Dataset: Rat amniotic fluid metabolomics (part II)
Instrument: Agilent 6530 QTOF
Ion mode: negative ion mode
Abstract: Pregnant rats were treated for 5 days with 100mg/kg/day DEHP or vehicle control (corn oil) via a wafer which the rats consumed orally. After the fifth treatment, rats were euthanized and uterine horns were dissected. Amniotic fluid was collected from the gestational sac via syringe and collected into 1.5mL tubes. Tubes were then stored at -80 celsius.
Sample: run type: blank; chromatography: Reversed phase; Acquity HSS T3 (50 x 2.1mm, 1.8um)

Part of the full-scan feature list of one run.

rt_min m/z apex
1.58 162.994 5.1e3
1.58 161.040 4.1e3
1.58 247.040 4.1e3
1.58 283.264 1.8e3
1.58 165.037 1.6e3
1.59 160.999 9.8e3
1.59 163.986 2.2e3
1.61 233.002 2.0e3
1.62 144.067 2.3e3
1.63 199.071 2.7e3
1.64 201.042 3.1e3
1.65 164.944 2.7e3
1.65 218.989 2.7e3
1.65 189.027 1.6e3
1.66 128.052 2.9e3
1.66 140.987 2.2e3
1.66 255.233 1.8e3
1.67 187.028 4.6e3
1.67 154.998 2.6e3
1.67 111.009 2.2e3
1.68 142.050 1.9e3
1.69 242.945 1.6e3
1.71 218.992 2.8e3
1.71 329.031 1.5e3
1.72 222.988 4.3e3
1.72 232.998 3.2e3
1.72 288.017 1.9e3
1.74 345.008 3.7e3
1.74 219.078 1.7e3
1.75 129.020 3.6e3
1.75 354.061 2.0e3
1.76 264.091 5.5e3
1.76 348.049 1.8e3
1.79 287.914 2.8e3
1.79 164.946 1.7e3
1.79 145.052 3.3e3
1.79 218.998 2.6e3
1.80 428.124 2.9e3
1.80 303.050 2.9e3
1.81 340.105 2.6e3
1.82 285.916 4.4e3
1.82 163.043 1.8e3
1.82 275.962 1.4e3
1.83 312.102 8.4e3
1.83 198.018 5.5e3
1.83 256.031 5.0e3
1.83 405.047 4.6e3
1.83 401.036 4.6e3
1.83 520.091 3.4e3
1.83 250.075 2.5e3
1.83 258.024 2.4e3
1.83 285.986 2.2e3
1.83 359.051 1.5e3
1.84 410.992 7.7e3
1.84 279.992 7.4e3
1.84 219.999 7.3e3
1.84 411.057 5.8e3
1.84 526.109 4.9e3
1.84 313.071 4.4e3
1.84 463.020 2.2e3
1.84 538.060 1.6e3
1.84 249.940 1.5e3
1.84 536.063 3.6e3
1.84 395.018 2.5e3
1.84 403.033 2.0e3
1.84 365.079 1.9e3
1.84 357.989 1.7e3
1.85 272.057 7.4e3
1.85 334.028 1.5e3
1.86 290.002 5.0e3
1.86 296.018 3.8e3
1.86 341.995 1.5e3
1.88 319.069 1.4e3
1.89 344.998 3.0e3
1.91 181.036 3.2e3
1.92 247.036 2.0e3
1.92 179.054 1.7e3
1.93 208.972 2.4e3
1.93 269.088 1.9e3
1.94 164.941 3.4e3
1.94 148.980 2.2e3
1.94 96.963 2.0e3
1.95 215.042 3.2e3
1.99 201.038 7.0e3
1.99 157.011 6.6e3
1.99 146.982 5.5e3
2.00 102.957 1.6e3
2.01 463.231 7.5e3
2.03 274.004 1.8e3
2.04 131.035 3.5e3
2.04 255.045 1.9e3
2.06 145.051 4.4e3
2.06 180.054 2.5e3
2.07 164.939 3.0e3
2.09 456.258 2.4e3
2.10 177.028 4.1e3
2.10 359.110 1.8e3
2.10 305.054 2.9e3
2.10 385.125 1.7e3
2.11 246.008 9.6e3
